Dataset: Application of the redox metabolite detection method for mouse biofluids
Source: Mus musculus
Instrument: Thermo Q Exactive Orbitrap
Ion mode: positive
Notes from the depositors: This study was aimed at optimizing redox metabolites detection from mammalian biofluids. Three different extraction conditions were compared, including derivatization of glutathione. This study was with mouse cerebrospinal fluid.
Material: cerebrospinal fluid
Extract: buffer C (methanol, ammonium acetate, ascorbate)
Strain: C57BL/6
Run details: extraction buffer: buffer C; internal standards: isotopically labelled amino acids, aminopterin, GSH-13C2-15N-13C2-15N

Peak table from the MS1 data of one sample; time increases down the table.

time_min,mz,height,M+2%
10.51,158.118,3.4e4,-
10.51,293.989,3.2e4,-
10.51,230.140,3.2e4,-
10.51,148.080,3.0e4,-
10.51,357.282,3.0e4,-
10.51,512.415,3.0e4,-
10.51,124.112,2.9e4,-
10.51,222.112,2.8e4,-
10.51,471.104,2.8e4,-
10.51,166.046,2.8e4,-
10.51,186.160,2.6e4,-
10.51,275.258,2.4e4,-
10.51,173.201,2.4e4,-
10.51,118.068,2.4e4,-
10.51,180.159,2.4e4,-
10.51,277.179,2.3e4,-
10.51,185.117,2.3e4,-
10.51,79.021,2.0e4,-
10.54,196.980,8.4e4,-
10.54,249.108,7.8e4,-
10.54,177.039,6.8e4,-
10.54,164.103,6.7e4,-
10.54,293.084,4.9e4,-
10.54,222.982,4.8e4,-
10.54,178.131,3.8e4,-
10.54,138.055,2.9e4,-
10.54,261.121,2.7e4,-
10.58,150.998,9.6e4,-
10.58,142.026,7.7e4,-
10.58,186.149,3.9e4,-
10.58,125.038,3.7e4,-
10.58,336.310,3.4e4,-
10.58,190.050,2.9e4,-
10.62,164.008,6.1e4,-
10.62,164.930,5.4e4,-
10.62,139.075,1.9e4,-
10.65,142.948,1.0e5,-
10.65,74.098,5.0e4,-
10.65,203.007,4.1e4,-
10.65,220.925,4.0e4,-
10.65,185.165,3.9e4,-
10.65,167.107,3.4e4,-
10.65,340.393,3.2e4,-
10.65,380.336,3.1e4,-
10.65,103.955,2.2e4,-
10.65,220.133,2.1e4,-
10.69,294.007,6.3e4,-
10.69,372.951,5.6e4,-
10.69,335.073,5.1e4,-
10.69,309.984,4.9e4,-
10.69,101.071,4.6e4,-
10.69,143.040,3.9e4,-
10.69,178.035,3.8e4,-
10.69,141.091,3.4e4,-
10.69,244.190,2.9e4,-
10.73,226.159,3.7e4,-
10.73,135.080,3.5e4,-
10.73,758.220,3.4e4,-
10.73,350.957,3.0e4,-
10.73,168.123,2.8e4,-
10.73,124.041,2.8e4,-
10.76,334.113,9.8e4,-
10.76,185.092,6.9e4,-
10.76,276.155,4.5e4,-
10.76,180.087,4.0e4,-
10.76,107.070,3.5e4,-
10.76,129.102,2.0e4,-
10.80,162.998,1.0e5,-
10.80,574.957,6.1e4,-
10.80,477.983,4.7e4,-
10.80,498.961,4.1e4,-
10.80,436.932,3.9e4,-
10.80,186.185,2.7e4,-
10.80,546.463,2.6e4,-
10.83,216.018,1.1e5,-
10.83,268.967,1.1e5,-
10.83,558.979,6.2e4,-
10.83,552.975,4.3e4,-
10.83,580.960,4.0e4,-
10.83,439.020,4.0e4,-
10.83,414.950,3.6e4,-
10.83,203.052,3.0e4,-
10.83,139.112,3.0e4,-
10.83,100.039,2.0e4,-
10.87,469.000,1.0e5,-
10.87,504.980,9.2e4,-
10.87,165.051,8.8e4,-
10.87,447.018,7.5e4,-
10.87,691.006,7.4e4,-
10.87,241.067,6.6e4,-
10.87,174.992,5.6e4,-
10.87,394.352,5.4e4,-
10.87,685.000,4.8e4,-
10.87,596.939,4.5e4,-
10.87,154.086,4.4e4,-
10.87,313.051,4.3e4,-
10.87,298.017,3.9e4,-
10.87,365.082,3.8e4,-
10.87,125.107,3.8e4,-
10.87,124.024,3.8e4,-
10.87,144.102,3.6e4,-
10.87,185.165,3.5e4,-
10.87,285.200,3.5e4,-
10.87,252.159,3.5e4,-
10.87,502.971,3.4e4,-
10.87,535.264,3.3e4,-
10.87,352.054,3.2e4,-
10.87,184.073,2.9e4,-
10.87,570.456,2.8e4,-
10.87,193.002,2.8e4,-
10.87,177.055,2.8e4,-
10.87,297.039,2.7e4,-
10.87,237.169,2.6e4,-
10.87,364.136,2.5e4,-
10.87,114.066,2.5e4,-
10.87,588.446,2.3e4,-
10.87,458.035,2.1e4,-
10.87,230.175,2.1e4,-
10.91,200.040,1.2e5,-
10.91,484.000,7.1e4,-
10.91,442.063,7.0e4,-
10.91,311.028,6.4e4,-
10.91,257.044,6.0e4,-
10.91,74.098,5.3e4,-
10.91,367.035,4.5e4,-
10.91,140.118,3.3e4,-
10.91,198.112,3.2e4,-
10.91,172.097,3.0e4,-
10.91,489.084,2.8e4,-
10.91,512.415,2.7e4,-
10.91,138.091,2.5e4,-
10.91,238.180,2.3e4,-
10.91,385.979,2.3e4,-
10.91,253.179,2.2e4,-
10.91,441.008,2.1e4,-
10.91,203.143,2.0e4,-
10.94,253.103,1.1e5,-
10.94,248.076,2.7e4,-
10.94,251.046,2.5e4,-
10.94,692.991,2.4e4,-
10.94,122.060,2.1e4,-
10.98,383.013,9.6e4,-
10.98,190.035,4.4e4,-
10.98,206.067,3.8e4,-
10.98,472.339,3.1e4,-
10.98,234.028,3.0e4,-
10.98,692.007,2.8e4,-
10.98,280.162,2.2e4,-
11.02,330.029,5.3e4,-
11.02,229.235,4.3e4,-
11.02,357.282,4.0e4,-
11.02,149.060,2.7e4,-
11.02,190.050,2.6e4,-
11.02,120.044,2.5e4,-
11.02,104.103,2.4e4,-
11.02,222.112,2.2e4,-
11.05,490.124,8.0e4,-
11.05,295.050,5.7e4,-
11.05,117.102,3.9e4,-
11.05,225.072,3.3e4,-
11.05,464.143,3.3e4,-
11.09,74.098,8.7e4,-
11.09,728.965,6.3e4,-
11.09,116.107,3.4e4,-
11.09,350.957,3.1e4,-
11.09,332.005,2.6e4,-
11.13,389.017,6.3e4,-
11.13,712.997,5.7e4,-
11.13,404.995,4.9e4,-
11.13,334.984,4.8e4,-
11.13,125.096,3.3e4,-
11.13,150.027,3.2e4,-
11.13,169.122,3.1e4,-
11.13,445.120,3.0e4,-
11.13,493.408,2.8e4,-
11.13,380.336,2.5e4,-
11.13,180.159,2.2e4,-
11.16,305.097,6.8e4,-
11.16,327.078,6.1e4,-
11.16,734.981,4.8e4,-
11.16,233.174,4.0e4,-
11.16,421.321,3.8e4,-
11.16,132.110,3.4e4,-
11.16,498.960,3.2e4,-
11.16,327.253,2.6e4,-
11.16,127.087,2.4e4,-
11.20,74.098,1.0e5,-
11.20,350.155,9.0e4,-
11.20,317.032,5.0e4,-
11.20,252.159,3.9e4,-
11.20,151.112,3.6e4,-
11.20,364.136,3.3e4,-
11.20,512.415,3.3e4,-
11.20,118.068,3.0e4,-
11.20,109.101,3.0e4,-
11.20,372.065,3.0e4,-
11.20,225.196,3.0e4,-
11.20,362.211,2.9e4,-
11.20,612.181,2.5e4,-
11.20,518.432,2.3e4,-
11.20,251.070,2.1e4,-
11.20,300.201,1.9e4,-
11.23,205.154,5.7e4,-
11.23,356.966,4.7e4,-
11.23,304.248,3.9e4,-
11.23,162.099,3.2e4,-
11.27,427.095,7.8e4,-
11.27,124.039,3.6e4,-
11.27,223.063,2.4e4,-
11.27,120.044,2.4e4,-
11.27,153.127,2.1e4,-
11.27,410.999,1.7e4,-
11.31,244.190,3.5e4,-
11.31,233.174,3.0e4,-
11.31,183.102,2.6e4,-
11.31,138.055,2.5e4,-
11.31,253.179,2.5e4,-
11.34,82.014,6.3e4,-
11.34,292.973,4.5e4,-
11.34,138.091,2.6e4,-
11.38,309.984,6.2e4,-
11.38,202.990,4.5e4,-
11.38,124.041,4.1e4,-
11.38,203.007,3.1e4,-
11.38,144.102,2.5e4,-
11.38,372.940,2.4e4,-
11.38,139.075,2.3e4,-
11.38,236.113,2.1e4,-
11.42,260.196,8.0e4,-
11.42,308.950,5.1e4,-
11.42,240.033,4.6e4,-
11.42,160.181,4.1e4,-
11.42,177.055,3.0e4,-
11.42,708.487,2.7e4,-
11.42,128.071,2.7e4,-
11.42,112.039,2.7e4,-
11.45,265.111,1.0e5,-
11.45,74.097,9.0e4,-
11.45,441.162,5.6e4,-
11.45,214.180,4.9e4,-
11.45,158.118,4.1e4,-
11.45,214.032,3.8e4,-
11.45,177.039,3.8e4,-
11.45,237.169,3.4e4,-
11.45,512.415,3.3e4,-
11.45,122.006,3.3e4,-
11.45,305.268,3.2e4,-
11.45,336.310,2.8e4,-
11.45,162.929,2.7e4,-
11.45,168.138,2.6e4,-
11.45,155.081,2.5e4,-
11.45,96.957,2.5e4,-
11.45,120.065,2.4e4,-
11.49,144.927,3.8e4,-
11.49,202.921,3.5e4,-
11.49,220.925,2.5e4,-
11.49,127.075,2.2e4,-
11.53,164.930,6.2e4,-
11.53,226.159,3.3e4,-
11.53,136.950,2.5e4,-
11.53,218.984,2.3e4,-
11.56,361.365,3.1e4,-
11.56,196.941,2.8e4,-
11.56,198.001,2.7e4,-
11.60,174.998,9.0e4,-
11.60,142.948,7.8e4,-
11.60,101.060,3.2e4,-
11.60,122.096,2.8e4,-
11.60,223.063,2.5e4,-
11.60,180.102,2.3e4,-
11.60,215.164,1.9e4,-
11.60,278.248,1.5e4,-
11.64,217.007,8.6e4,-
11.64,211.019,6.6e4,-
11.64,232.984,4.9e4,-
11.64,231.950,4.2e4,-
11.64,191.958,3.7e4,-
11.64,685.201,3.4e4,-
11.64,190.924,3.4e4,-
11.64,287.957,3.1e4,-
11.64,253.179,2.9e4,-
11.64,122.060,2.6e4,-
11.64,180.159,2.3e4,-
11.67,195.025,7.6e4,-
11.67,255.008,6.4e4,-
11.67,268.925,4.9e4,-
11.67,134.966,4.8e4,-
11.67,211.002,4.4e4,-
11.67,281.953,4.4e4,-
11.67,215.973,3.6e4,-
11.67,193.008,3.5e4,-
11.67,611.183,3.2e4,-
11.67,154.086,2.7e4,-
11.67,493.407,2.4e4,-
11.67,99.055,2.1e4,-
11.71,221.149,1.0e5,-
11.71,167.081,9.3e4,-
11.71,221.110,7.6e4,-
11.71,304.161,5.6e4,-
11.71,415.211,5.2e4,-
11.71,129.066,5.2e4,-
11.71,164.103,5.0e4,-
11.71,166.097,5.0e4,-
11.71,322.295,4.7e4,-
11.71,312.167,4.5e4,-
11.71,192.050,4.1e4,-
11.71,276.155,4.0e4,-
11.71,424.363,3.8e4,-
11.71,164.128,3.7e4,-
11.71,138.091,3.7e4,-
11.71,106.086,3.6e4,-
11.71,111.055,3.6e4,-
11.71,170.129,3.5e4,-
11.71,122.071,3.3e4,-
11.71,138.055,3.0e4,-
11.71,174.040,3.0e4,-
11.71,208.045,2.9e4,-
11.71,172.922,2.3e4,-
11.71,230.175,2.2e4,-
11.71,153.127,2.1e4,-
11.75,460.269,4.2e4,-
11.75,115.075,3.7e4,-
11.75,184.949,3.2e4,-
11.75,135.080,3.0e4,-
11.75,124.112,2.3e4,-
11.78,237.108,3.3e4,-
11.78,168.123,3.2e4,-
11.78,120.044,2.6e4,-
11.82,310.086,6.9e4,-
11.82,394.352,4.0e4,-
11.82,75.093,3.8e4,-
11.82,127.087,3.4e4,-
11.82,170.165,3.1e4,-
11.82,317.149,2.9e4,-
11.82,211.169,2.7e4,-
11.82,230.140,2.7e4,-
11.82,212.164,2.7e4,-
11.82,476.321,2.6e4,-
11.82,600.518,2.5e4,-
11.82,122.006,2.5e4,-
11.82,137.071,2.5e4,-
11.82,208.133,1.9e4,-
11.86,253.103,7.7e4,-
11.86,244.023,5.9e4,-
11.86,641.148,5.8e4,-
11.86,613.158,4.9e4,-
11.86,285.200,4.1e4,-
11.86,153.091,4.1e4,-
11.86,570.457,4.0e4,-
11.86,180.894,3.6e4,-
11.86,150.027,3.6e4,-
11.86,244.190,3.5e4,-
11.86,480.233,3.1e4,-
11.86,588.446,2.8e4,-
11.86,154.134,2.5e4,-
11.86,289.273,2.2e4,-
11.89,260.001,7.2e4,-
11.89,224.979,6.7e4,-
11.89,240.956,6.0e4,-
11.89,284.869,5.4e4,-
11.89,218.974,5.3e4,-
11.89,382.836,5.1e4,-
11.89,183.965,3.9e4,-
11.89,223.945,3.7e4,-
11.89,162.099,3.6e4,-
11.89,278.861,3.4e4,-
11.89,236.985,2.9e4,-
11.89,708.487,2.6e4,-
11.93,384.077,6.8e4,-
11.93,204.913,5.3e4,-
11.93,126.055,4.3e4,-
11.93,202.997,4.1e4,-
11.93,239.922,4.0e4,-
11.93,158.118,3.3e4,-
11.93,198.001,3.0e4,-
11.93,280.104,3.0e4,-
11.93,364.136,2.9e4,-
11.93,305.268,2.9e4,-
11.93,100.039,2.9e4,-
11.93,225.071,2.5e4,-
11.93,217.940,2.3e4,-
11.93,188.129,2.2e4,-
11.96,198.112,4.0e4,-
11.96,222.112,3.9e4,-
11.96,389.032,3.3e4,-
11.96,151.112,3.3e4,-
11.96,360.977,2.9e4,-
11.96,222.911,2.8e4,-
11.96,417.039,2.8e4,-
11.96,238.888,2.7e4,-
11.96,220.133,2.5e4,-
11.96,154.086,2.5e4,-
11.96,198.896,2.4e4,-
12.00,139.075,3.0e4,-
12.00,431.384,2.8e4,-
12.00,153.127,1.7e4,-
12.04,149.060,3.9e4,-
12.04,327.252,3.5e4,-
12.04,225.196,3.4e4,-
12.04,111.055,3.1e4,-
